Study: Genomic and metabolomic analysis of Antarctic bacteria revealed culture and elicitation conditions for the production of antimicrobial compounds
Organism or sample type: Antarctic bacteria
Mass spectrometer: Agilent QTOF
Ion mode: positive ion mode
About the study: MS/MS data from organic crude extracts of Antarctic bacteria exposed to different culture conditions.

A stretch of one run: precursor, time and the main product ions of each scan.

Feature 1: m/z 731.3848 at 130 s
# Product m/z, Height
55.032, 12.56
60.054, 14.11
83.049, 10.91
124.946, 7.07
138.964, 10.37
193.037, 6.99
217.015, 8.95
224.037, 6.30
246.993, 5.96
265.027, 12.09
337.014, 8.79
337.034, 5.29
338.030, 3.40
355.022, 100.00
356.026, 17.71
373.024, 4.57
395.055, 12.44
411.132, 7.03
415.018, 4.68
479.105, 7.40
522.090, 9.43
571.091, 5.16

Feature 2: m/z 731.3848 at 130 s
# Product m/z, Height
56.941, 17.27
86.061, 24.50
95.045, 27.25
142.880, 7.90
168.001, 13.20
192.969, 13.16
202.968, 41.72
203.966, 29.64
238.050, 6.18
337.034, 13.22
338.022, 15.16
355.024, 100.00
356.029, 7.95
363.028, 8.70
373.029, 7.10
407.106, 18.82
442.999, 16.04
569.090, 7.27
675.112, 8.02

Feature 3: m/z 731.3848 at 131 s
# Product m/z, Height
55.038, 20.26
57.050, 23.69
60.059, 19.76
62.960, 31.64
78.005, 44.07
86.061, 71.04
114.989, 18.26
142.880, 71.29
146.983, 38.23
183.017, 7.73
195.001, 25.68
202.958, 46.58
208.988, 53.47
337.011, 17.14
355.005, 100.00
357.945, 12.71
395.039, 29.44
396.050, 18.59
407.099, 21.56
442.990, 20.59
568.055, 16.87
569.046, 11.05

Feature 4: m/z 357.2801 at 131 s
# Product m/z, Height
53.016, 10.91
55.032, 85.45
67.027, 83.64
69.040, 11.98
77.007, 46.56
79.021, 66.80
81.037, 38.75
91.017, 100.00
92.020, 14.05
93.031, 24.01
94.038, 11.10
95.046, 16.24
103.012, 10.24
105.026, 40.33
106.030, 8.00
107.039, 13.73
117.019, 8.43
131.026, 10.36
143.027, 12.41
144.037, 8.09
157.033, 7.87
159.051, 9.47

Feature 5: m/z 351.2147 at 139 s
# Product m/z, Height
55.047, 14.48
57.061, 21.02
77.030, 19.62
91.041, 21.90
93.047, 10.27
104.037, 100.00
143.057, 12.76
169.054, 46.80
203.047, 25.90
209.077, 2.49
236.008, 30.79
283.058, 34.33

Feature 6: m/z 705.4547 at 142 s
# Product m/z, Height
62.982, 100.00
67.053, 1.57
81.068, 1.06
86.056, 1.68
104.992, 18.58
110.986, 1.78
161.125, 1.33
164.013, 3.03
181.067, 2.07
200.123, 1.83
205.082, 73.00
206.085, 11.11
207.084, 1.15
215.098, 1.81
233.116, 1.73

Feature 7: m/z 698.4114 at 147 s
# Product m/z, Height
55.032, 53.17
57.010, 17.88
66.001, 19.90
69.997, 16.24
74.029, 48.97
83.016, 82.23
102.013, 26.07
107.039, 28.32
140.012, 28.49
141.989, 51.86
152.047, 42.97
172.020, 14.78
194.001, 51.03
195.013, 19.95
212.004, 100.00
212.046, 40.04
213.000, 28.54
253.994, 14.54
284.011, 17.65
339.995, 30.83
358.001, 41.75
371.089, 36.35

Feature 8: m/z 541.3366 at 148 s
# Product m/z, Height
57.070, 42.92
71.050, 15.93
85.027, 67.72
95.082, 28.37
96.046, 23.73
158.098, 100.00
169.083, 42.80
171.104, 68.46
172.107, 20.03
287.150, 33.72
299.148, 30.18
339.189, 14.97
339.252, 31.86
355.212, 33.28
456.226, 31.52
457.241, 29.88
458.254, 36.65
472.271, 48.14
484.270, 29.66
485.268, 15.71
513.315, 12.88
528.329, 47.83

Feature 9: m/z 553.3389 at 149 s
# Product m/z, Height
56.027, 41.46
57.010, 14.70
57.047, 43.12
61.004, 11.67
67.025, 42.14
70.036, 63.09
71.019, 17.24
72.996, 28.74
74.030, 36.57
85.065, 35.96
88.040, 100.00
96.044, 40.80
97.022, 4.96
126.041, 39.36
157.995, 24.46
172.025, 11.81
218.992, 6.87
238.006, 35.57
275.172, 4.21
311.180, 4.02
451.878, 9.69

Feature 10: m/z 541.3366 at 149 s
# Product m/z, Height
55.030, 29.20
57.009, 100.00
61.006, 30.37
69.041, 46.92
71.017, 87.45
84.991, 55.22
95.043, 32.98
111.001, 30.35
147.039, 24.46
186.978, 5.04
206.011, 18.63
278.986, 58.64
293.977, 20.17
355.066, 47.36
356.082, 40.31
370.087, 45.75
371.080, 49.61
456.047, 45.48
498.082, 24.01
528.068, 42.36

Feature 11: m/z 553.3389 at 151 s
# Product m/z, Height
55.033, 24.94
57.010, 37.16
57.047, 62.50
61.005, 7.24
67.026, 18.41
70.040, 100.00
71.021, 62.84
71.057, 92.38
83.013, 22.74
84.992, 67.43
186.980, 9.16

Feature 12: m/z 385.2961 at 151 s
# Product m/z, Height
53.015, 15.81
54.995, 12.89
55.032, 68.31
57.011, 9.06
59.025, 11.06
65.010, 6.84
67.027, 100.00
68.029, 8.36
69.041, 39.33
74.002, 9.36
77.008, 16.87
79.022, 12.51
80.998, 6.89
81.036, 65.04
82.038, 4.77
91.017, 22.24
93.030, 13.73
95.047, 30.08
97.023, 5.45
98.023, 6.40
105.027, 10.55
107.042, 5.52

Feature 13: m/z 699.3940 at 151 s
# Product m/z, Height
53.017, 15.39
58.013, 12.78
59.026, 13.21
71.018, 100.00
83.013, 17.18
84.993, 48.10
112.975, 30.96
144.004, 9.25
167.963, 16.33
168.975, 33.50
186.978, 66.89
211.050, 14.87
226.990, 10.90
237.043, 28.64
239.058, 9.11
272.977, 16.59
304.981, 9.68
314.973, 49.02
383.038, 18.98
386.958, 8.26
407.105, 7.21
450.056, 9.34

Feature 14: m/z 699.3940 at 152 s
# Product m/z, Height
54.994, 15.67
55.030, 25.32
57.008, 66.11
59.024, 21.79
71.018, 91.31
75.011, 61.67
83.014, 100.00
84.012, 27.66
84.996, 54.30
99.001, 30.03
110.996, 18.16
111.033, 13.84
125.005, 24.01
126.039, 28.37
127.040, 42.16
152.993, 24.13
168.978, 25.37
186.982, 92.38
237.044, 27.69
246.016, 16.69
298.976, 28.10
314.970, 33.76

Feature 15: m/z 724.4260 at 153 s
# Product m/z, Height
57.008, 23.03
67.028, 22.73
69.040, 22.49
74.030, 45.41
75.036, 33.47
81.037, 32.69
83.015, 31.88
92.007, 25.61
95.046, 25.85
96.982, 30.62
97.007, 25.07
102.012, 25.66
119.040, 27.64
141.990, 57.42
161.069, 20.43
194.001, 62.70
200.002, 20.72
212.001, 100.00
242.996, 27.03
254.001, 24.87
340.000, 66.80
358.000, 29.61

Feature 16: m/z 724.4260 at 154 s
# Product m/z, Height
55.030, 26.15
69.041, 40.67
72.023, 21.78
74.029, 37.55
81.036, 17.57
83.016, 19.41
83.052, 20.62
84.011, 23.68
85.999, 14.88
102.013, 56.54
123.987, 17.97
141.990, 15.83
153.027, 13.22
171.067, 15.36
186.981, 27.49
193.997, 28.52
195.991, 18.91
212.000, 100.00
282.977, 12.27
283.990, 18.88
339.994, 46.58
357.994, 14.09

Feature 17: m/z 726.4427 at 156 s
# Product m/z, Height
67.027, 10.61
69.041, 11.13
74.027, 14.07
83.014, 14.75
84.018, 7.35
95.007, 7.33
96.002, 7.76
97.060, 7.40
101.015, 8.36
102.014, 12.94
109.951, 11.65
123.013, 7.45
141.988, 12.39
168.976, 12.27
193.999, 11.30
212.001, 100.00
213.000, 9.53
253.992, 9.73
297.997, 11.85
339.993, 31.59
341.006, 9.22
358.003, 24.06

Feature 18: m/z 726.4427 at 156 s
# Product m/z, Height
55.033, 10.71
56.027, 11.66
69.043, 15.67
70.036, 6.82
71.019, 16.88
74.030, 48.95
83.013, 14.51
92.989, 8.54
95.047, 12.10
102.012, 35.38
130.002, 10.52
141.984, 11.85
193.999, 32.28
212.002, 100.00
213.004, 14.86
261.987, 9.01
339.992, 44.46
341.001, 16.24
341.995, 7.28
358.003, 28.15
359.000, 7.73
360.003, 8.76

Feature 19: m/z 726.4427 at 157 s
# Product m/z, Height
55.029, 33.81
56.025, 21.78
74.028, 81.30
83.014, 49.54
83.053, 33.57
84.991, 39.97
102.010, 14.86
109.987, 31.52
110.992, 39.06
111.070, 21.18
111.964, 9.77
150.973, 19.91
166.982, 10.19
168.972, 17.50
172.024, 24.91
194.000, 54.93
212.003, 100.00
213.004, 11.72
240.057, 15.42
253.993, 18.53
339.991, 73.73
358.001, 60.89

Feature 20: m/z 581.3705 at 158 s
# Product m/z, Height
57.009, 5.63
57.047, 100.00
58.047, 10.96
67.026, 23.66
68.020, 11.07
70.034, 50.68
70.983, 26.95
71.019, 15.77
71.054, 24.83
75.014, 5.58
84.991, 12.74
85.995, 17.90
88.041, 31.10
96.039, 2.79
96.984, 19.59
105.030, 16.60
180.999, 11.16
181.010, 6.79
297.012, 10.94
311.164, 7.51

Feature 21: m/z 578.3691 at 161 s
# Product m/z, Height
55.030, 11.60
56.026, 30.18
57.011, 26.34
66.004, 21.59
70.043, 24.43
71.020, 85.25
71.056, 26.15
72.024, 11.79
81.037, 12.04
82.040, 28.56
84.994, 100.00
93.032, 11.37
94.036, 13.83
96.044, 11.41
109.056, 44.38
115.025, 28.42
126.037, 13.27
130.014, 7.65
172.032, 29.86
265.048, 4.97
311.174, 5.38
341.020, 9.52

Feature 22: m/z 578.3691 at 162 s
# Product m/z, Height
55.030, 25.42
57.010, 19.34
61.001, 17.13
67.025, 28.49
71.021, 100.00
72.015, 18.16
84.994, 31.30
85.994, 12.60
87.013, 11.29
93.028, 33.37
94.031, 16.94
95.043, 12.07
97.032, 23.54
97.059, 10.46
107.030, 28.15
120.014, 17.20
126.039, 19.86
131.002, 15.66
138.070, 10.31
161.053, 11.57
212.000, 23.55
416.019, 15.50

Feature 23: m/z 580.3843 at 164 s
# Product m/z, Height
55.031, 24.96
57.046, 99.27
66.005, 21.80
67.024, 6.72
69.040, 7.14
70.036, 76.22
71.019, 43.63
71.056, 71.92
72.997, 14.34
81.033, 15.98
84.994, 68.95
85.067, 8.53
88.039, 100.00
95.050, 7.71
96.051, 14.36
125.044, 15.72
139.897, 7.89
141.991, 18.46
153.037, 7.53
174.057, 15.84
197.977, 6.81
311.155, 7.32

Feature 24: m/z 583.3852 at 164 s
# Product m/z, Height
57.012, 20.32
57.047, 66.65
67.026, 18.88
69.042, 22.90
70.036, 26.20
71.043, 19.42
72.023, 39.31
81.035, 32.25
84.994, 17.36
85.064, 13.62
88.041, 100.00
106.043, 32.64
126.040, 15.97
130.015, 21.79
168.976, 12.70
180.998, 14.76
194.014, 10.83
244.054, 9.82
248.023, 9.73
283.032, 11.83
298.995, 12.05
311.167, 14.05

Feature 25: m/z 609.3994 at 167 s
# Product m/z, Height
56.055, 42.99
71.049, 63.82
85.099, 44.73
105.066, 50.83
108.085, 16.14
112.084, 45.70
127.038, 88.57
145.098, 4.62
149.018, 26.29
163.128, 39.58
167.067, 100.00
187.095, 20.62
204.095, 55.47
225.144, 67.19
425.244, 15.21

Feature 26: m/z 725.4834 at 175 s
# Product m/z, Height
69.033, 83.11
69.070, 54.88
81.068, 33.62
82.072, 20.63
83.048, 54.44
83.083, 100.00
105.071, 30.98
107.087, 40.31
119.049, 34.67
131.085, 76.42
135.113, 26.12
158.062, 19.37
167.065, 28.81
175.128, 39.67
195.049, 48.95
211.129, 56.15
242.192, 36.11
258.125, 36.38
277.128, 24.80
399.270, 26.59
581.569, 25.32
611.294, 18.19

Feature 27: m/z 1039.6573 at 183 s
# Product m/z, Height
151.038, 37.26
211.129, 89.11
237.145, 100.00
321.168, 42.14
322.173, 26.51
339.180, 38.50
340.178, 31.45
357.183, 33.52
358.191, 42.46
381.260, 80.62
382.262, 54.83
383.200, 34.18
407.275, 81.54
509.316, 67.87
527.322, 99.07
528.322, 26.86
535.323, 62.94
536.325, 27.95
553.336, 60.94
679.440, 25.10
681.386, 31.27
723.459, 44.60

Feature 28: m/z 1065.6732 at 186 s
# Product m/z, Height
151.035, 38.11
153.125, 11.50
237.146, 100.00
238.147, 14.15
321.164, 29.32
339.178, 10.53
383.201, 53.76
384.205, 18.71
407.273, 94.68
408.277, 14.54
535.323, 49.24
536.327, 25.32
553.332, 79.35
554.339, 34.99
681.382, 22.45
682.377, 16.86
705.451, 43.63
706.456, 21.02
749.482, 12.02
895.548, 14.55
919.613, 9.47
920.607, 11.69

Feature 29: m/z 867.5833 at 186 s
# Product m/z, Height
55.055, 33.86
107.084, 25.71
133.026, 21.61
135.114, 63.77
151.036, 58.74
169.046, 57.03
177.124, 20.24
211.133, 27.05
239.158, 66.94
269.136, 23.88
321.169, 36.40
339.181, 53.42
353.227, 100.00
381.260, 95.46
382.266, 36.28
409.285, 21.17
481.273, 29.96
499.275, 24.11
509.300, 33.03
510.316, 42.09
527.315, 41.26
529.315, 21.00

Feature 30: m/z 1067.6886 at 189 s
# Product m/z, Height
237.145, 19.98
239.161, 100.00
321.165, 66.31
339.176, 28.59
383.203, 25.88
385.218, 58.84
386.220, 19.53
407.278, 27.91
409.291, 44.53
535.321, 63.09
537.335, 42.11
538.345, 16.99
553.334, 18.21
555.349, 69.63
556.346, 16.55
681.384, 20.20
683.400, 77.00
684.396, 39.11
701.404, 18.40
705.448, 25.10
707.464, 31.52
923.630, 19.29
